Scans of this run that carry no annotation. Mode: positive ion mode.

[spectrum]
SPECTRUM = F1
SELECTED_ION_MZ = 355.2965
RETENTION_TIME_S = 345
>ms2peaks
(110.067,184)
(145.049,151)
(146.033,171)
(159.066,164)
(165.087,138)
(171.020,132)
(172.079,999)
(173.098,164)
(183.035,283)
(186.091,256)
(204.024,171)
(233.223,125)
(237.192,178)
(256.131,243)
(260.080,125)
(263.194,184)
(270.199,237)
(337.304,132)
(352.268,145)

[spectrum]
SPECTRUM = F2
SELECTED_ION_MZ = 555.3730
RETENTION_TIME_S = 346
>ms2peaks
(161.131,73)
(169.046,134)
(171.053,71)
(187.061,136)
(211.133,999)
(239.161,158)
(249.158,67)
(286.187,60)
(287.191,65)
(313.188,86)
(314.106,78)
(356.162,67)
(357.187,691)
(358.190,142)
(385.220,518)
(386.223,136)
(409.293,999)
(410.303,386)
(411.202,134)
(451.296,86)
(452.241,82)
(453.258,60)

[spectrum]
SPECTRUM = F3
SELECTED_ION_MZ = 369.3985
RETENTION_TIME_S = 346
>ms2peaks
(107.092,40)
(172.080,65)
(186.057,42)
(200.236,59)
(215.030,42)
(229.066,67)
(241.194,82)
(324.325,999)
(325.332,148)
(326.356,40)
(328.235,40)
(329.207,61)
(350.316,65)
(366.313,48)
(369.395,215)

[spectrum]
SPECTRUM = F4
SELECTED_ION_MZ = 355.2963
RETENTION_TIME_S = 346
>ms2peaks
(159.076,961)
(166.162,190)
(172.079,999)
(173.089,200)
(186.092,599)
(214.143,381)
(215.087,200)
(313.214,219)
(324.332,219)
(343.100,238)
(347.387,209)
(352.265,295)
(353.365,314)

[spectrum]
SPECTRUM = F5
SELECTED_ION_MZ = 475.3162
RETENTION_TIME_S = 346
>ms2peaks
(175.019,131)
(178.161,73)
(246.109,85)
(251.047,999)
(252.058,212)
(290.180,77)
(307.111,941)
(308.101,228)
(315.192,112)
(326.068,96)
(329.194,93)
(363.172,818)
(364.163,174)
(473.259,93)
(473.363,54)

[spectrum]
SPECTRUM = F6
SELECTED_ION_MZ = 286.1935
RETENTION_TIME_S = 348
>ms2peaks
(130.070,92)
(132.102,83)
(133.056,89)
(146.059,138)
(147.067,365)
(160.081,80)
(165.088,138)
(174.059,74)
(175.064,690)
(176.066,184)
(183.070,89)
(185.084,80)
(186.060,999)
(187.060,251)
(188.069,328)
(198.096,175)
(200.076,190)
(201.085,77)
(202.087,156)
(203.097,95)
(215.118,107)
(245.170,67)

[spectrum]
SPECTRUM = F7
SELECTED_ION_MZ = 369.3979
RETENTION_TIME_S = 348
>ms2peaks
(160.122,46)
(177.133,40)
(200.110,50)
(200.995,44)
(228.141,42)
(263.795,63)
(307.209,59)
(313.260,48)
(324.327,999)
(325.334,240)
(326.333,95)
(328.236,38)
(340.308,38)

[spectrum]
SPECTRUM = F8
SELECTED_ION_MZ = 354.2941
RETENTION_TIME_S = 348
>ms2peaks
(119.085,404)
(156.976,258)
(159.075,236)
(160.074,236)
(172.082,999)
(173.085,236)
(184.071,314)
(185.084,314)
(186.096,258)
(198.105,269)
(200.107,236)
(212.115,292)
(214.115,325)
(215.133,337)
(228.132,325)
(238.086,281)
(252.145,314)
(298.215,258)
(324.327,202)
(325.332,225)
(345.750,426)
(352.261,910)

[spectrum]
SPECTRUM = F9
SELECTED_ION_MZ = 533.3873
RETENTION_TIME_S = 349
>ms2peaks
(83.096,46)
(95.088,52)
(97.054,46)
(107.086,56)
(118.120,40)
(123.118,48)
(135.118,251)
(153.129,649)
(154.132,66)
(163.151,706)
(164.161,70)
(167.001,40)
(171.140,440)
(172.144,89)
(181.161,999)
(182.169,87)
(199.173,501)
(200.175,137)
(229.163,49)
(231.116,38)
(307.108,44)
(531.377,48)

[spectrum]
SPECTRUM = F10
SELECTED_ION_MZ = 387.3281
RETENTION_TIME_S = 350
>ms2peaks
(73.063,32)
(79.053,43)
(83.087,57)
(87.073,36)
(93.071,71)
(94.072,46)
(95.088,35)
(97.071,81)
(107.086,80)
(109.104,34)
(111.081,37)
(121.107,60)
(135.118,62)
(153.129,143)
(163.150,154)
(171.143,65)
(181.163,99)
(183.096,46)
(312.020,36)
(324.330,999)
(325.334,214)
(384.366,40)

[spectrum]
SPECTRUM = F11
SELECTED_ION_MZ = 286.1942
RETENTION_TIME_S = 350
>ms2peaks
(146.061,221)
(147.067,195)
(148.074,74)
(151.153,77)
(159.067,250)
(162.063,77)
(170.063,125)
(172.072,102)
(174.059,285)
(175.063,999)
(176.072,314)
(184.071,125)
(186.058,778)
(187.059,189)
(188.074,330)
(189.081,192)
(200.083,147)
(201.087,106)
(202.086,77)
(250.801,96)
(284.228,99)
(284.336,224)

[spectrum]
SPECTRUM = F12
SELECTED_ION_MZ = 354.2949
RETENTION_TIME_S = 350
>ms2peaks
(140.148,642)
(144.083,571)
(145.049,660)
(151.012,500)
(159.067,999)
(172.082,928)
(173.091,517)
(177.049,500)
(182.105,464)
(184.071,481)
(185.093,535)
(186.092,624)
(187.023,517)
(198.087,428)
(214.118,874)
(215.021,535)
(228.147,535)
(254.164,500)
(273.173,910)
(338.347,481)
(339.251,553)
(352.275,731)

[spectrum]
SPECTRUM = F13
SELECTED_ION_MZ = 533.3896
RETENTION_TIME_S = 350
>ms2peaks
(83.085,64)
(93.073,66)
(97.096,45)
(98.070,34)
(107.089,44)
(109.104,42)
(112.081,42)
(123.115,40)
(125.099,34)
(135.118,368)
(139.110,36)
(153.130,879)
(154.135,72)
(163.151,682)
(164.153,108)
(171.142,415)
(172.144,44)
(181.161,999)
(182.163,110)
(199.170,352)
(200.171,75)
(363.173,39)

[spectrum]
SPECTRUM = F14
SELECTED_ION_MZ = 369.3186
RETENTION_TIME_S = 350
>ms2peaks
(86.095,66)
(159.067,145)
(164.082,89)
(166.096,46)
(200.115,56)
(209.136,38)
(283.316,58)
(324.327,999)
(325.327,145)
(326.333,38)

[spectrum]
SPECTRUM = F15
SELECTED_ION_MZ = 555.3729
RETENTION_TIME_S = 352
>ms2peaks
(124.117,78)
(169.050,108)
(173.186,68)
(186.092,61)
(188.071,66)
(211.134,666)
(227.035,68)
(229.143,59)
(239.164,206)
(263.950,64)
(328.120,64)
(339.119,64)
(340.319,148)
(341.332,83)
(357.191,999)
(358.193,153)
(366.331,66)
(373.226,61)
(385.211,170)
(386.226,87)
(409.293,878)
(410.300,337)

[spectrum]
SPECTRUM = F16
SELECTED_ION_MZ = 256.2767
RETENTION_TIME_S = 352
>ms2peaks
(123.118,530)
(144.145,489)
(146.060,530)
(158.152,550)
(161.051,693)
(186.061,999)
(188.071,448)
(201.067,550)
(201.130,550)
(202.090,510)

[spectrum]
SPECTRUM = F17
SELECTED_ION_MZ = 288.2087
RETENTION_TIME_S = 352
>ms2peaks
(141.062,55)
(146.064,252)
(147.073,60)
(159.067,146)
(173.068,66)
(174.058,269)
(175.068,472)
(176.077,111)
(179.064,64)
(186.059,728)
(187.063,82)
(188.075,144)
(189.081,72)
(198.087,78)
(200.070,43)
(201.085,47)
(204.097,51)
(232.135,70)
(240.136,55)
(244.124,47)
(246.139,51)
(286.181,999)

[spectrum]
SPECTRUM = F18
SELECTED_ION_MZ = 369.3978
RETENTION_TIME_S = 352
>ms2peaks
(71.088,53)
(85.104,68)
(89.065,76)
(136.117,70)
(159.078,51)
(181.049,53)
(184.132,78)
(188.079,55)
(195.155,59)
(202.081,53)
(271.171,76)
(283.176,70)
(324.327,999)
(325.331,178)
(326.328,51)
(367.351,102)

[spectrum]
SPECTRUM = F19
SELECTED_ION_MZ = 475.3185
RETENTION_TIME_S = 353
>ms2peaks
(89.059,101)
(161.131,55)
(162.128,98)
(220.097,81)
(233.038,113)
(251.050,895)
(252.054,78)
(285.196,55)
(293.075,70)
(307.111,999)
(308.113,43)
(329.206,101)
(334.140,67)
(349.279,55)
(363.177,739)
(364.173,414)
(400.362,67)

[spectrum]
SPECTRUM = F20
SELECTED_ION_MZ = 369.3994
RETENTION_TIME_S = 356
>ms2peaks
(85.098,62)
(96.091,47)
(159.067,33)
(172.091,31)
(187.058,33)
(201.148,54)
(202.101,36)
(252.277,44)
(266.171,33)
(272.236,37)
(312.234,39)
(324.329,999)
(325.332,127)
(326.310,40)
(351.247,33)
(352.270,65)
(367.253,33)

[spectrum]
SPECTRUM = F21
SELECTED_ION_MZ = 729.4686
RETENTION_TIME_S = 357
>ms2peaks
(144.076,296)
(170.054,229)
(244.083,237)
(251.047,244)
(257.272,222)
(307.117,318)
(315.108,940)
(355.260,244)
(363.176,252)
(385.216,259)
(395.297,229)
(419.242,429)
(437.334,999)
(438.318,348)
(439.322,333)
(503.369,244)
(531.275,370)
(532.293,229)
(583.383,821)
(584.404,318)
(615.259,229)
(653.006,237)

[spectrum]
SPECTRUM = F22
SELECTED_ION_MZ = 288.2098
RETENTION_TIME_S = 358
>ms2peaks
(146.058,123)
(147.068,105)
(148.073,37)
(155.073,82)
(175.064,520)
(176.070,94)
(184.080,132)
(186.058,999)
(187.056,46)
(188.074,178)
(189.080,46)
(190.077,55)
(198.086,36)
(200.073,144)
(201.075,175)
(202.090,46)
(203.042,36)
(214.078,66)
(239.139,50)
(258.203,41)
(286.179,969)

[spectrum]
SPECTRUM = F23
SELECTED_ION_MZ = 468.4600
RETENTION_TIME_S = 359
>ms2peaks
(69.071,66)
(102.097,233)
(172.113,83)
(189.165,73)
(211.156,86)
(233.116,61)
(254.072,66)
(273.130,73)
(285.982,76)
(298.193,61)
(301.194,66)
(311.295,438)
(312.301,59)
(313.278,159)
(322.189,61)
(328.325,242)
(329.333,81)
(334.186,64)
(368.357,999)
(369.350,429)
(424.263,59)
(429.227,64)

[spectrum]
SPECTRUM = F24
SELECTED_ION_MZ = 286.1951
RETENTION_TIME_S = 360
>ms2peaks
(67.052,78)
(117.097,80)
(133.049,51)
(146.060,184)
(147.073,119)
(148.079,92)
(158.056,67)
(159.067,103)
(171.070,78)
(174.058,204)
(175.063,572)
(176.065,133)
(184.077,55)
(186.057,999)
(187.054,96)
(188.074,255)
(189.077,142)
(198.096,60)
(200.065,53)
(201.076,57)
(210.105,99)
(214.125,55)

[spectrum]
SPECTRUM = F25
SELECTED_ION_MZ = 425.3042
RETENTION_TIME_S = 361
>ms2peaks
(86.071,691)
(145.057,717)
(146.064,640)
(149.029,999)
(162.079,666)
(171.137,973)
(186.092,717)
(260.163,589)
(260.955,845)
(281.195,640)
(286.187,743)
(299.185,768)
(309.324,845)
(312.302,691)
(312.989,512)
(321.012,512)
(327.070,487)
(332.975,666)
(333.992,691)
(365.168,487)
(384.191,487)
(423.372,563)

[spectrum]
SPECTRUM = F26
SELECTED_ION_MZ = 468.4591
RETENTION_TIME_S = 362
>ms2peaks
(85.102,80)
(102.089,106)
(123.104,61)
(298.292,66)
(311.298,623)
(312.295,254)
(313.278,72)
(314.280,111)
(315.282,58)
(326.298,98)
(328.323,300)
(368.354,999)
(369.350,387)
(376.249,77)
(395.391,50)
(407.227,61)
(440.860,61)
(450.427,82)
(465.320,50)

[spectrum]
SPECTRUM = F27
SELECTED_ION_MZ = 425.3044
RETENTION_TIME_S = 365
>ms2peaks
(157.111,613)
(174.067,431)
(187.983,681)
(201.166,522)
(249.007,522)
(283.272,454)
(284.271,477)
(289.011,817)
(294.955,477)
(307.052,999)
(382.269,817)
(386.230,477)
(387.295,431)
(391.345,613)
(405.325,817)
(422.349,477)

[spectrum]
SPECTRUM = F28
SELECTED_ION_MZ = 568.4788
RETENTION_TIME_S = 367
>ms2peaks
(89.059,65)
(102.091,138)
(163.120,59)
(216.134,101)
(239.100,62)
(274.121,93)
(277.169,87)
(283.197,90)
(286.170,104)
(288.185,126)
(289.214,65)
(296.138,70)
(311.297,342)
(321.263,70)
(354.347,65)
(368.351,999)
(399.189,79)
(429.201,76)
(437.240,59)
(440.191,62)
(465.292,70)
(481.307,76)

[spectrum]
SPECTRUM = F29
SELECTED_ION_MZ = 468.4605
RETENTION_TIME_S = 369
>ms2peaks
(72.047,45)
(81.072,55)
(84.078,40)
(85.067,69)
(88.081,65)
(102.091,117)
(123.125,40)
(133.969,42)
(184.175,60)
(229.124,69)
(276.152,44)
(311.297,524)
(312.297,109)
(328.324,167)
(329.347,69)
(332.034,55)
(349.303,45)
(355.344,38)
(368.352,999)
(369.356,263)
(394.374,40)
(412.379,67)

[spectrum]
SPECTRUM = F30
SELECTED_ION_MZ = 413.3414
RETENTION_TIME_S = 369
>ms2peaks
(101.065,769)
(133.108,615)
(139.116,615)
(153.047,846)
(169.017,999)
(189.173,563)
(296.336,615)
(307.208,512)
(334.314,512)
(373.256,538)
(410.371,589)

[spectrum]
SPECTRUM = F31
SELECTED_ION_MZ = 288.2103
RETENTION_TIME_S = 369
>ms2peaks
(81.072,78)
(133.052,66)
(142.071,66)
(146.061,225)
(147.077,57)
(155.001,64)
(160.089,90)
(174.059,57)
(175.067,625)
(176.069,78)
(185.082,69)
(186.053,578)
(187.061,118)
(188.069,519)
(189.086,121)
(199.066,59)
(200.074,57)
(201.076,81)
(202.090,59)
(216.102,62)
(260.163,64)
(286.183,999)

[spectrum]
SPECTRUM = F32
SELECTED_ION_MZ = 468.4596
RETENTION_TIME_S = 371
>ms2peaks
(102.095,165)
(103.094,100)
(121.111,58)
(128.111,72)
(146.126,61)
(184.167,68)
(207.095,61)
(217.120,79)
(279.158,58)
(285.250,61)
(311.297,608)
(312.300,245)
(313.279,100)
(328.324,275)
(329.397,102)
(333.965,70)
(337.293,61)
(368.355,999)
(369.357,389)
(370.355,70)
(436.349,58)
(466.311,68)

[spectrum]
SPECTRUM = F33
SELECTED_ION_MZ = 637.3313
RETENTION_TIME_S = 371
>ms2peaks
(83.047,85)
(147.120,123)
(179.098,65)
(187.023,103)
(216.144,60)
(254.052,108)
(295.108,63)
(296.117,73)
(314.231,63)
(317.209,88)
(325.217,63)
(327.336,68)
(337.028,386)
(338.024,130)
(357.210,68)
(393.086,501)
(469.121,288)
(525.183,273)
(526.196,150)
(581.247,999)
(582.255,203)
(584.246,83)

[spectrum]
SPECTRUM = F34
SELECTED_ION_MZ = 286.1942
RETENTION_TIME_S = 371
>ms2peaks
(67.057,78)
(69.071,81)
(85.104,101)
(97.062,89)
(147.067,61)
(159.075,72)
(160.073,110)
(161.051,89)
(174.055,63)
(175.065,615)
(186.058,999)
(187.062,84)
(188.069,127)
(200.069,95)
(201.080,89)
(202.084,150)
(212.115,55)
(214.087,72)
(216.116,72)
(226.268,98)
(284.207,95)
(284.336,69)

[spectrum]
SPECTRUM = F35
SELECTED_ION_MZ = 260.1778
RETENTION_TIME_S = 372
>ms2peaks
(147.073,482)
(172.072,272)
(175.066,999)
(176.072,394)
(186.053,210)
(188.077,202)
(244.163,166)
(258.158,193)

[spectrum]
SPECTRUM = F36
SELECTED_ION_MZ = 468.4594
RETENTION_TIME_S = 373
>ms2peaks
(95.082,34)
(97.100,41)
(102.095,98)
(109.107,53)
(137.138,36)
(184.184,45)
(245.020,39)
(268.275,36)
(311.296,522)
(312.296,105)
(314.106,38)
(328.321,230)
(344.211,42)
(366.438,38)
(368.353,999)
(369.358,199)
(369.725,38)
(391.370,55)
(394.370,81)
(412.362,44)
(465.303,44)
(466.338,44)

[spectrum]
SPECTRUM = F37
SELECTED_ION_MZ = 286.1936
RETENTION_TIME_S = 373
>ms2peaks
(139.108,82)
(146.067,126)
(147.067,85)
(159.067,66)
(160.073,96)
(170.077,101)
(174.055,172)
(175.065,674)
(176.066,68)
(178.144,74)
(186.060,999)
(187.060,128)
(188.072,470)
(192.086,79)
(198.087,68)
(200.072,145)
(201.076,71)
(202.090,79)
(203.093,82)
(214.124,63)
(251.963,96)
(266.295,68)

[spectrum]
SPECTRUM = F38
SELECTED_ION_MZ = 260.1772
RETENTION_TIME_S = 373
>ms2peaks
(162.055,197)
(175.063,999)
(176.072,262)
(186.057,434)
(188.071,410)
(233.175,164)
(258.152,164)

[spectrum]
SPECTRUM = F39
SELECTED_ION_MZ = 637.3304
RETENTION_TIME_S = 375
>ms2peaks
(147.118,188)
(148.124,51)
(189.170,38)
(239.048,141)
(260.996,59)
(295.111,81)
(337.024,598)
(338.034,55)
(355.028,45)
(393.085,538)
(394.093,62)
(469.117,52)
(519.397,34)
(525.181,363)
(526.187,126)
(581.243,999)
(582.245,244)
(583.248,39)

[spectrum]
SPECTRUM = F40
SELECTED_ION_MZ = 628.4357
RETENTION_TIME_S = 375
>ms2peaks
(161.075,487)
(166.096,999)
(185.076,707)
(199.092,707)
(270.283,463)
(279.115,585)
(283.272,634)
(333.208,755)
(369.762,634)
(372.254,707)
(375.199,512)
(377.202,585)
(393.201,536)
(473.287,487)
(487.353,585)
(506.176,755)
(521.709,853)
(587.408,536)

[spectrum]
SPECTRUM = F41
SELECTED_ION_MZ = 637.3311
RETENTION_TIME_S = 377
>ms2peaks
(98.955,78)
(147.115,219)
(159.099,55)
(161.131,55)
(175.024,60)
(179.064,69)
(227.054,55)
(249.158,62)
(255.089,64)
(260.992,65)
(283.111,60)
(337.023,656)
(338.027,78)
(393.082,387)
(394.086,122)
(412.970,62)
(525.180,318)
(526.174,72)
(556.437,81)
(581.245,999)
(582.251,140)
(583.238,81)

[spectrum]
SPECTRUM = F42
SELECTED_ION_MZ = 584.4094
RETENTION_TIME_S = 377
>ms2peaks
(89.071,462)
(101.052,536)
(141.069,574)
(162.140,481)
(177.116,610)
(187.067,555)
(211.132,481)
(221.139,555)
(239.090,481)
(239.163,999)
(283.268,703)
(313.090,555)
(368.355,944)
(374.273,592)
(385.223,722)
(411.198,648)
(437.325,980)
(438.334,722)
(446.216,500)
(458.361,500)
(467.288,555)
(473.301,536)

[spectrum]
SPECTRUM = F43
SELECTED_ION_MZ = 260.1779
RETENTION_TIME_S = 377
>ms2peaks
(147.070,193)
(151.028,149)
(161.099,145)
(175.065,999)
(176.066,87)
(187.067,145)
(188.074,413)
(189.078,114)
(201.094,90)
(201.157,173)
(258.152,90)

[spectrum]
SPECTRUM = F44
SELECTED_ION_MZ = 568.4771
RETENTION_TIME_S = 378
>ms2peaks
(123.118,169)
(128.104,39)
(199.191,41)
(229.095,59)
(235.135,52)
(256.179,39)
(270.191,39)
(286.185,169)
(288.196,41)
(311.301,240)
(312.308,43)
(315.241,55)
(354.332,128)
(368.354,999)
(369.351,92)
(383.217,39)
(394.364,60)
(411.211,44)
(429.928,41)
(446.337,52)
(447.240,43)
(506.233,39)

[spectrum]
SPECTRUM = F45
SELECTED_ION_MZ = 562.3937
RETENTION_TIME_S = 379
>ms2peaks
(83.087,340)
(160.073,237)
(161.131,299)
(163.148,834)
(169.075,381)
(171.111,216)
(181.160,999)
(189.112,453)
(193.130,278)
(199.153,247)
(209.192,216)
(217.129,227)
(259.177,216)
(261.130,247)
(289.160,474)
(307.192,257)
(309.211,381)
(324.240,247)
(333.202,330)
(371.160,330)
(559.424,536)
(560.436,474)

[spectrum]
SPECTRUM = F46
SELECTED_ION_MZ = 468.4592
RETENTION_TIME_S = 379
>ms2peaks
(81.072,45)
(85.068,74)
(90.054,53)
(109.106,55)
(136.088,68)
(177.074,49)
(184.164,58)
(204.097,55)
(277.265,49)
(311.297,717)
(312.302,171)
(313.316,60)
(326.309,43)
(328.320,171)
(349.207,53)
(368.353,999)
(369.355,329)
(370.350,92)
(371.369,45)
(437.307,56)
(452.417,43)
(465.299,56)

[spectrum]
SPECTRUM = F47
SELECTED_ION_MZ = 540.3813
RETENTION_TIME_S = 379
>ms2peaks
(166.088,999)
(177.031,636)
(177.116,477)
(185.128,681)
(211.107,545)
(214.115,636)
(221.148,545)
(238.253,681)
(260.167,590)
(276.173,522)
(285.303,681)
(288.185,477)
(289.160,500)
(338.335,477)
(358.716,772)
(368.353,545)
(391.193,817)
(397.268,545)
(417.203,500)
(463.163,704)
(481.154,590)
(532.405,772)

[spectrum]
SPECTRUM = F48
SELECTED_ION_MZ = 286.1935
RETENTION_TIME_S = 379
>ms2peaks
(133.071,94)
(145.103,101)
(146.063,371)
(147.065,115)
(159.075,128)
(160.033,101)
(162.063,97)
(174.050,111)
(175.065,527)
(176.070,128)
(181.100,90)
(186.055,999)
(187.067,108)
(188.074,184)
(189.077,160)
(200.072,180)
(201.078,194)
(202.086,121)
(232.202,115)
(270.189,94)
(272.205,503)
(284.315,97)

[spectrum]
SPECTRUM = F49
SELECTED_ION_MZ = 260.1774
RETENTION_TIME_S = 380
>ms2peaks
(79.059,216)
(129.050,240)
(133.100,160)
(145.103,240)
(145.979,152)
(147.072,448)
(172.088,280)
(172.959,264)
(175.065,999)
(176.067,544)
(177.074,248)
(186.057,232)
(188.070,152)
(197.056,184)
(198.102,256)
(213.127,176)
(232.173,224)

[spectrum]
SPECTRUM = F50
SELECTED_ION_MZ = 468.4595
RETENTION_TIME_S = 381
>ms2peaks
(102.093,49)
(121.096,36)
(123.117,113)
(157.071,49)
(184.166,36)
(212.161,37)
(235.174,39)
(310.311,50)
(311.297,466)
(312.313,80)
(313.158,34)
(315.158,48)
(327.232,36)
(328.324,103)
(330.321,31)
(345.169,41)
(349.017,32)
(368.355,999)
(369.351,195)
(370.363,36)
(412.381,98)

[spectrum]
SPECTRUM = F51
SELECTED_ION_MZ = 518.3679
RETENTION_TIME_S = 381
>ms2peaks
(67.062,297)
(123.118,275)
(134.095,340)
(173.077,297)
(175.154,209)
(250.226,253)
(257.233,439)
(265.142,329)
(277.148,286)
(300.189,242)
(329.183,209)
(342.251,286)
(369.357,231)
(382.232,242)
(460.233,242)
(481.476,242)
(515.393,999)
(515.815,253)
(516.394,582)

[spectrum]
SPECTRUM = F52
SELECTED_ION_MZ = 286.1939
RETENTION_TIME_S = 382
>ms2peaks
(116.044,138)
(144.053,107)
(146.064,194)
(147.069,277)
(172.072,204)
(175.064,999)
(176.064,142)
(184.074,169)
(186.055,698)
(188.075,311)
(188.149,83)
(189.066,145)
(190.078,90)
(200.067,207)
(202.095,211)
(214.115,107)
(229.105,93)
(231.145,118)
(237.133,107)
(258.183,80)
(272.206,187)
(273.212,201)

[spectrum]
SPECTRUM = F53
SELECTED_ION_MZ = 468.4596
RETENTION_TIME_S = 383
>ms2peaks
(84.086,44)
(85.075,43)
(86.071,35)
(102.093,58)
(149.138,36)
(150.089,39)
(165.185,63)
(221.224,32)
(267.253,40)
(297.236,34)
(311.296,648)
(312.297,187)
(313.253,46)
(328.322,116)
(337.304,32)
(353.232,45)
(368.353,999)
(369.358,134)
(370.359,36)
(412.374,67)
(450.418,36)
(465.309,44)

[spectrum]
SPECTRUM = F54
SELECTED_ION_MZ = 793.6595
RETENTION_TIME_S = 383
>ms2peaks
(150.086,32)
(164.110,37)
(178.126,36)
(179.127,36)
(192.135,39)
(206.152,140)
(220.163,46)
(221.177,999)
(222.183,141)
(223.189,42)
(236.162,30)
(248.171,31)
(250.179,811)
(251.181,116)
(266.176,296)
(267.185,43)
(362.304,88)
(406.296,85)

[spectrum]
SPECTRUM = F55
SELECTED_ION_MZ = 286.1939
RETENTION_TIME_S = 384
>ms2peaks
(131.086,135)
(147.068,571)
(158.063,243)
(159.067,297)
(162.063,112)
(174.057,292)
(175.065,999)
(176.108,157)
(184.088,103)
(186.060,675)
(187.063,216)
(188.070,418)
(189.080,153)
(192.086,117)
(202.086,198)
(214.096,130)
(217.119,117)
(229.162,99)
(256.169,144)
(258.182,270)
(272.196,229)
(273.228,171)

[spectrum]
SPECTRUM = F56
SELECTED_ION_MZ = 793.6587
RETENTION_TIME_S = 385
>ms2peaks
(150.092,130)
(164.103,54)
(178.123,65)
(192.139,54)
(206.156,172)
(207.149,85)
(220.170,147)
(221.178,992)
(222.181,219)
(235.105,60)
(248.171,111)
(249.203,65)
(250.180,999)
(251.184,172)
(263.121,58)
(266.174,477)
(316.255,60)
(362.304,152)
(466.984,60)
(505.300,60)
(526.201,71)
(744.685,76)

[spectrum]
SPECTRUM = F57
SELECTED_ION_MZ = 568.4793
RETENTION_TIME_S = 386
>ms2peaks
(71.087,39)
(81.072,34)
(102.093,37)
(123.121,64)
(128.111,38)
(152.087,42)
(168.156,43)
(175.052,36)
(202.107,44)
(215.136,64)
(250.175,47)
(265.256,49)
(266.076,37)
(284.163,37)
(294.057,69)
(311.295,399)
(312.295,50)
(313.293,49)
(328.315,81)
(340.319,42)
(368.353,999)
(369.356,330)

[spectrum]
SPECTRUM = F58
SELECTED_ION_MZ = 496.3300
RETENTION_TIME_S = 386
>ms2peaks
(110.060,717)
(145.110,521)
(172.121,868)
(208.104,608)
(215.048,434)
(243.088,608)
(268.306,565)
(311.294,673)
(398.272,630)
(441.220,456)
(441.314,543)
(449.331,652)
(453.312,847)
(493.319,999)
(494.337,282)
(494.470,847)

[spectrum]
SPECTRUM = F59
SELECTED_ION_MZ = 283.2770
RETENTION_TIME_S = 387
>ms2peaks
(67.057,468)
(79.059,328)
(97.069,578)
(102.093,515)
(105.038,390)
(109.107,515)
(147.075,390)
(186.055,999)
(188.080,343)
(200.210,531)
(247.245,562)
(251.114,390)
(268.182,328)
(283.273,390)

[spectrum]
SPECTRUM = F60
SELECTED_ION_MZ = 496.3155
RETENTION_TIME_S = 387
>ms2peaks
(159.123,589)
(166.014,512)
(193.130,999)
(202.108,743)
(216.050,896)
(239.071,589)
(269.156,615)
(283.262,538)
(330.155,615)
(339.345,589)
(342.334,640)
(351.224,589)
(423.831,947)
(465.348,640)
(478.585,589)
(494.089,512)
(494.420,871)

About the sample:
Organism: Pseudomonas aeruginosa
MS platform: microTOF LC
Run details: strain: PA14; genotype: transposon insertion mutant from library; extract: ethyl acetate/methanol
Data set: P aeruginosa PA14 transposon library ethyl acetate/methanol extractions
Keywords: proteomics
